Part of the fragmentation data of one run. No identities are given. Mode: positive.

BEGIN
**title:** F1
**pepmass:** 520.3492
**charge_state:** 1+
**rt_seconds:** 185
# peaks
123.077 : 265
229.150 : 254
347.088 : 337
390.254 : 351
457.216 : 323
460.221 : 310
484.732 : 402
485.343 : 4658
502.350 : 2290
503.250 : 9999
503.914 : 475
END

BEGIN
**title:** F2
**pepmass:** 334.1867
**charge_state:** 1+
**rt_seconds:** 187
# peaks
97.105 : 1706
99.101 : 1279
101.103 : 1002
109.099 : 718
111.101 : 717
113.082 : 665
115.069 : 1523
123.100 : 504
129.090 : 213
130.984 : 260
139.063 : 268
143.048 : 407
149.083 : 1107
155.141 : 488
157.085 : 652
161.142 : 263
164.103 : 248
167.072 : 558
169.149 : 1465
171.094 : 1130
174.225 : 244
180.124 : 287
183.049 : 212
187.232 : 560
204.251 : 245
215.153 : 303
257.237 : 716
262.069 : 265
267.083 : 473
274.192 : 615
276.048 : 300
298.043 : 300
299.172 : 562
316.141 : 2673
317.068 : 6635
334.183 : 9999
END

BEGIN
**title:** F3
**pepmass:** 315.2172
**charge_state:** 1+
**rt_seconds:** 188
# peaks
153.159 : 262
171.102 : 2269
193.154 : 237
211.116 : 671
229.157 : 9999
239.244 : 302
255.200 : 1490
256.225 : 1181
257.208 : 6664
269.136 : 346
283.124 : 450
297.183 : 2003
315.219 : 6684
END

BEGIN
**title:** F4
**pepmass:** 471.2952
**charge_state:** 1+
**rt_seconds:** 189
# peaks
157.127 : 387
171.146 : 977
193.178 : 320
197.105 : 379
211.122 : 350
215.135 : 2663
221.188 : 406
225.114 : 302
229.122 : 2656
239.120 : 556
243.134 : 2524
257.166 : 7197
267.108 : 335
271.267 : 1511
281.170 : 325
283.165 : 982
285.288 : 648
294.837 : 341
297.172 : 912
325.309 : 893
339.179 : 615
341.131 : 918
367.241 : 326
383.209 : 619
385.204 : 6772
395.303 : 413
397.012 : 477
411.222 : 629
413.272 : 9999
425.389 : 421
435.300 : 1349
453.269 : 6010
454.286 : 1689
462.220 : 726
462.829 : 2464
471.298 : 8319
END

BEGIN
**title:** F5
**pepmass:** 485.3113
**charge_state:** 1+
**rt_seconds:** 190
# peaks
125.072 : 308
171.093 : 1686
193.128 : 240
211.153 : 562
221.108 : 334
229.167 : 4191
239.207 : 660
257.179 : 5302
279.163 : 333
297.205 : 1913
399.273 : 8495
409.298 : 338
427.312 : 9999
449.315 : 1021
466.697 : 220
467.354 : 4401
468.318 : 732
END

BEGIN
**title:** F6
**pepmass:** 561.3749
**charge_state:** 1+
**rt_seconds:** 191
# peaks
145.046 : 228
177.122 : 328
189.143 : 355
280.051 : 200
327.348 : 201
349.276 : 208
371.133 : 249
388.264 : 294
417.307 : 208
431.278 : 898
441.222 : 240
447.216 : 254
473.310 : 348
485.323 : 331
487.316 : 369
489.432 : 248
490.439 : 226
501.276 : 356
502.417 : 229
503.289 : 521
515.430 : 202
525.688 : 233
526.370 : 727
543.287 : 9999
544.328 : 6762
552.199 : 487
553.287 : 358
END

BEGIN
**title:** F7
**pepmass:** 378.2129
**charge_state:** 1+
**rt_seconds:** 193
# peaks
93.129 : 785
95.117 : 1531
97.067 : 4916
99.071 : 6197
101.136 : 1661
110.978 : 3090
113.140 : 3525
115.031 : 6320
123.037 : 3392
125.117 : 1724
131.152 : 1182
137.121 : 1673
139.040 : 1502
143.130 : 791
151.085 : 660
155.158 : 708
157.112 : 3725
158.937 : 1389
171.154 : 1215
183.135 : 600
185.107 : 745
191.198 : 746
198.188 : 635
215.142 : 1095
231.086 : 1136
248.101 : 4576
294.978 : 532
301.301 : 556
315.211 : 4086
316.278 : 925
318.161 : 2613
333.349 : 629
342.195 : 1158
343.153 : 2328
360.197 : 9999
361.208 : 9559
END

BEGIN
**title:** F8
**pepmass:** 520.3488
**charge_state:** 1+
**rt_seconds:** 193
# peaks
347.196 : 310
390.235 : 324
406.441 : 208
478.291 : 229
484.704 : 253
485.342 : 5248
501.740 : 227
502.688 : 3371
503.338 : 9999
515.071 : 265
520.350 : 2197
END

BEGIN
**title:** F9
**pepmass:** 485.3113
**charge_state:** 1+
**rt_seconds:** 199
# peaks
125.062 : 264
171.097 : 1686
193.113 : 230
211.121 : 511
221.150 : 271
229.146 : 4060
239.173 : 501
257.179 : 4848
279.258 : 325
297.216 : 1919
399.271 : 7187
399.929 : 258
409.275 : 369
427.285 : 9999
449.347 : 758
467.337 : 3657
END

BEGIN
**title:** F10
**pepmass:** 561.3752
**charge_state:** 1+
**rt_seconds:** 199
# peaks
133.087 : 550
137.110 : 745
251.224 : 572
267.188 : 1202
299.358 : 497
307.152 : 721
327.126 : 639
350.222 : 674
353.282 : 518
359.266 : 802
367.104 : 564
371.384 : 976
389.075 : 714
392.928 : 565
413.222 : 751
439.851 : 512
453.489 : 513
473.158 : 838
473.773 : 594
483.386 : 760
484.707 : 524
485.428 : 766
497.745 : 629
501.192 : 2152
503.384 : 901
515.368 : 806
517.459 : 474
524.925 : 778
526.306 : 2089
529.388 : 817
541.438 : 514
542.346 : 805
543.483 : 9999
544.397 : 9532
552.540 : 4863
553.473 : 1624
END

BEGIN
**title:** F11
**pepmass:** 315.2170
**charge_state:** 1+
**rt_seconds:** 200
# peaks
171.108 : 2270
211.125 : 758
229.102 : 9999
239.172 : 351
257.152 : 6523
297.138 : 1257
END

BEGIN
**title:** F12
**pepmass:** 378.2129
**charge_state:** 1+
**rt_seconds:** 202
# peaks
83.111 : 392
85.106 : 939
95.084 : 951
97.051 : 3103
99.086 : 3127
101.058 : 1609
109.054 : 773
113.141 : 2386
115.121 : 4213
121.121 : 606
126.995 : 396
129.054 : 506
137.062 : 1083
138.070 : 391
139.057 : 1559
141.127 : 1084
151.191 : 778
155.175 : 650
157.056 : 3049
171.210 : 937
231.056 : 449
248.178 : 2544
278.043 : 549
285.274 : 696
315.160 : 9999
316.010 : 503
318.170 : 1255
319.024 : 580
320.151 : 541
327.246 : 436
332.199 : 438
333.301 : 638
334.296 : 698
343.046 : 1715
360.188 : 4726
361.203 : 5341
END

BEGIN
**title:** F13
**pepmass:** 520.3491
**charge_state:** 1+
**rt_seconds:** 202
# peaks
123.041 : 217
141.128 : 362
157.188 : 257
297.115 : 227
315.157 : 256
323.081 : 238
333.680 : 237
347.197 : 508
390.207 : 512
416.327 : 215
425.097 : 295
443.394 : 219
445.330 : 246
451.437 : 217
460.229 : 267
478.290 : 382
484.280 : 295
485.281 : 4563
501.767 : 341
502.580 : 3195
503.290 : 9999
514.412 : 283
520.354 : 3088
END

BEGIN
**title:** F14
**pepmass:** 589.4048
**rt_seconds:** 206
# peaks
249.764 : 265
264.994 : 340
271.888 : 299
273.155 : 217
301.177 : 338
399.277 : 236
459.326 : 363
501.247 : 280
513.417 : 251
529.158 : 253
531.305 : 280
542.492 : 212
553.324 : 230
554.316 : 207
571.388 : 1075
572.381 : 1382
579.344 : 309
580.477 : 9999
583.285 : 225
END

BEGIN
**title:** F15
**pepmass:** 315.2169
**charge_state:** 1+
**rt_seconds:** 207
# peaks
125.076 : 220
171.103 : 2242
211.127 : 703
221.172 : 229
229.165 : 9926
229.804 : 352
239.257 : 463
257.189 : 9999
269.213 : 280
297.233 : 1710
END

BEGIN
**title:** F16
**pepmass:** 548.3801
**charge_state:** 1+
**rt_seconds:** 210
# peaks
123.140 : 616
125.156 : 231
139.171 : 259
141.138 : 475
153.069 : 334
157.137 : 254
169.201 : 526
171.125 : 409
181.040 : 271
215.145 : 268
229.216 : 401
269.200 : 288
357.324 : 453
360.282 : 354
361.262 : 235
375.218 : 1476
417.405 : 277
418.320 : 685
449.341 : 232
453.310 : 281
471.295 : 552
473.293 : 372
485.385 : 429
488.314 : 731
490.244 : 261
491.309 : 249
495.321 : 316
497.398 : 309
499.381 : 363
503.386 : 256
512.258 : 273
513.322 : 3757
529.446 : 356
530.518 : 2702
531.351 : 9999
539.767 : 718
END

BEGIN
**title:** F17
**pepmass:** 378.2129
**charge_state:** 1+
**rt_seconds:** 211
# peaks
93.051 : 725
97.097 : 3799
99.099 : 8793
101.102 : 2587
109.130 : 1319
111.125 : 3934
113.079 : 4353
115.125 : 3660
130.928 : 653
137.160 : 769
139.155 : 2101
141.060 : 4031
142.162 : 1596
155.200 : 1274
157.090 : 5940
161.069 : 777
181.142 : 832
203.015 : 1127
217.179 : 817
231.087 : 1687
248.087 : 5091
276.303 : 726
280.136 : 1184
290.340 : 1682
295.215 : 786
304.150 : 1021
311.226 : 1288
315.299 : 2549
318.282 : 1328
327.229 : 1022
334.357 : 865
335.306 : 701
342.232 : 823
343.228 : 3567
360.263 : 7975
361.256 : 9999
END

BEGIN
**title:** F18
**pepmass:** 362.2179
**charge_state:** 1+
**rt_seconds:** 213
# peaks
95.112 : 431
97.096 : 906
99.072 : 1987
101.073 : 920
109.133 : 486
111.095 : 489
113.039 : 1196
115.142 : 936
123.114 : 934
125.110 : 277
127.059 : 318
137.104 : 406
139.152 : 373
141.126 : 555
157.018 : 1626
169.162 : 442
181.184 : 352
215.179 : 416
232.139 : 432
234.250 : 203
271.206 : 244
285.025 : 551
295.114 : 344
299.228 : 729
300.303 : 211
302.170 : 781
303.142 : 499
303.979 : 551
311.229 : 347
317.308 : 516
326.229 : 300
327.214 : 903
343.401 : 471
344.354 : 2368
345.205 : 9999
362.213 : 5668
END

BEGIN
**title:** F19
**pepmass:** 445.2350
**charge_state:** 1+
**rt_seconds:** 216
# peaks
109.064 : 616
111.081 : 562
113.060 : 711
123.042 : 1050
123.080 : 791
131.080 : 505
137.058 : 603
138.898 : 514
155.002 : 537
159.955 : 629
181.083 : 804
197.079 : 563
253.196 : 2563
255.123 : 789
271.206 : 9999
304.908 : 584
335.349 : 576
381.914 : 561
399.333 : 594
406.183 : 539
409.310 : 544
427.293 : 756
427.311 : 707
435.400 : 534
END

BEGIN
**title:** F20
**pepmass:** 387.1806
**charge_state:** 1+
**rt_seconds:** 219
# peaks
97.054 : 425
105.079 : 9999
109.066 : 307
119.093 : 680
127.015 : 1682
137.014 : 336
145.037 : 490
203.094 : 210
215.059 : 226
233.071 : 538
245.146 : 381
255.149 : 296
263.063 : 1701
265.103 : 831
281.100 : 4555
369.150 : 870
370.251 : 233
END

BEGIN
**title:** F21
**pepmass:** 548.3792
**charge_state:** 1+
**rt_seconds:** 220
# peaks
123.126 : 546
153.100 : 324
155.117 : 200
157.109 : 504
168.990 : 475
183.029 : 213
213.182 : 210
229.171 : 356
232.237 : 214
241.069 : 229
318.023 : 345
341.248 : 255
343.277 : 270
356.983 : 204
374.220 : 268
375.267 : 1074
418.264 : 780
455.478 : 227
457.296 : 282
471.249 : 364
472.833 : 207
485.211 : 310
488.286 : 553
495.217 : 301
497.278 : 251
503.348 : 263
504.242 : 390
512.446 : 407
513.338 : 4443
530.531 : 2485
531.310 : 9999
536.350 : 305
539.767 : 612
540.475 : 237
542.389 : 249
END

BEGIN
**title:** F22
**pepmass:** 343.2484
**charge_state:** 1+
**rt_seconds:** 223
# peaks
171.088 : 1900
239.187 : 418
243.158 : 201
257.162 : 9999
325.229 : 341
END

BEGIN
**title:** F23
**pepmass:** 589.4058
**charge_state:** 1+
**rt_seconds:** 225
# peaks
159.078 : 434
203.196 : 283
217.082 : 265
235.217 : 296
255.130 : 201
279.121 : 387
285.113 : 230
291.207 : 231
301.242 : 249
323.188 : 333
325.313 : 360
337.296 : 408
363.145 : 242
367.841 : 216
381.263 : 295
382.320 : 269
396.102 : 256
415.109 : 212
426.085 : 244
437.313 : 250
459.104 : 644
499.148 : 202
501.356 : 440
513.499 : 314
515.260 : 377
529.329 : 717
531.352 : 478
546.622 : 214
553.459 : 308
554.346 : 736
557.395 : 248
571.355 : 4462
572.364 : 9999
579.919 : 297
580.685 : 2003
END

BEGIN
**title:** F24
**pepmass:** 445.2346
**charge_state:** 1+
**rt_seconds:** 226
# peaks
123.061 : 317
183.035 : 347
185.143 : 277
209.194 : 309
239.041 : 304
243.204 : 246
253.192 : 1254
255.243 : 405
267.244 : 258
271.204 : 9999
285.180 : 515
299.279 : 263
313.250 : 598
315.226 : 493
329.348 : 409
331.232 : 292
341.073 : 399
345.225 : 335
357.204 : 564
363.226 : 260
367.277 : 355
369.198 : 244
371.190 : 274
383.178 : 302
385.143 : 704
387.331 : 556
399.206 : 2284
400.174 : 565
403.275 : 265
409.365 : 1666
410.221 : 698
427.226 : 7826
428.256 : 3823
429.109 : 2734
436.706 : 2600
437.368 : 722
END

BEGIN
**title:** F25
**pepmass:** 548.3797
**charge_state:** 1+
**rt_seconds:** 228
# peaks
375.223 : 231
418.226 : 276
513.302 : 3161
530.502 : 1317
531.308 : 9999
540.145 : 315
542.436 : 227
END

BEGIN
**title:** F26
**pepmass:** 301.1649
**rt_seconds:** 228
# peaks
95.096 : 338
99.092 : 652
101.099 : 776
109.064 : 367
113.146 : 890
123.071 : 460
137.038 : 1026
151.144 : 473
163.094 : 398
167.195 : 366
169.155 : 1362
173.123 : 459
179.144 : 461
185.095 : 449
189.187 : 814
191.188 : 647
193.007 : 700
195.164 : 390
197.032 : 361
201.232 : 457
213.164 : 1049
219.223 : 460
227.156 : 753
231.288 : 554
240.237 : 3727
241.046 : 1803
242.186 : 654
243.215 : 1670
245.228 : 501
255.180 : 2683
257.128 : 969
259.173 : 876
265.179 : 782
273.216 : 1259
283.137 : 9999
284.110 : 5171
END

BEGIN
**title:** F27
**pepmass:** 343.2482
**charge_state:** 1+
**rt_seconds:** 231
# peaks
171.150 : 1821
239.218 : 341
257.225 : 9999
END

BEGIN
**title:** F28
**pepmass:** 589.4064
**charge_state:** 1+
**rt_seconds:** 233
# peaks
191.185 : 575
197.245 : 476
213.245 : 494
229.176 : 561
255.188 : 543
269.281 : 577
287.215 : 711
313.135 : 1086
323.219 : 554
329.131 : 994
336.386 : 588
353.125 : 612
371.346 : 467
385.256 : 737
401.114 : 1035
405.474 : 499
415.313 : 559
441.291 : 626
442.500 : 580
456.245 : 533
459.293 : 1556
487.254 : 922
498.280 : 522
501.455 : 845
505.037 : 492
513.246 : 824
517.287 : 514
525.150 : 465
531.439 : 2295
545.556 : 515
554.399 : 996
571.252 : 7314
572.422 : 9999
580.861 : 2876
581.539 : 773
583.125 : 703
END

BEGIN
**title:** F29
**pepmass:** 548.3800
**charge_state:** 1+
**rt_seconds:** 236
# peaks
123.090 : 375
125.102 : 231
157.062 : 311
169.132 : 216
181.156 : 251
183.113 : 250
211.065 : 286
243.046 : 267
253.167 : 248
269.177 : 205
283.299 : 207
341.092 : 226
363.238 : 230
375.227 : 1230
401.727 : 278
417.395 : 207
418.294 : 809
420.286 : 206
471.115 : 492
473.113 : 469
477.381 : 216
488.352 : 278
489.227 : 522
490.411 : 243
495.392 : 291
497.363 : 274
502.674 : 238
503.412 : 229
505.276 : 211
513.279 : 4853
513.948 : 214
530.383 : 2088
531.328 : 9999
536.860 : 266
539.649 : 464
END

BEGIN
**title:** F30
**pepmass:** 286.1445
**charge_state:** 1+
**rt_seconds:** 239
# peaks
112.153 : 205
201.081 : 9999
202.212 : 224
227.113 : 220
268.164 : 1168
269.093 : 1774
END

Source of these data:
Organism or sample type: Homo sapiens
Instrument: LTQ Velos ETD
Run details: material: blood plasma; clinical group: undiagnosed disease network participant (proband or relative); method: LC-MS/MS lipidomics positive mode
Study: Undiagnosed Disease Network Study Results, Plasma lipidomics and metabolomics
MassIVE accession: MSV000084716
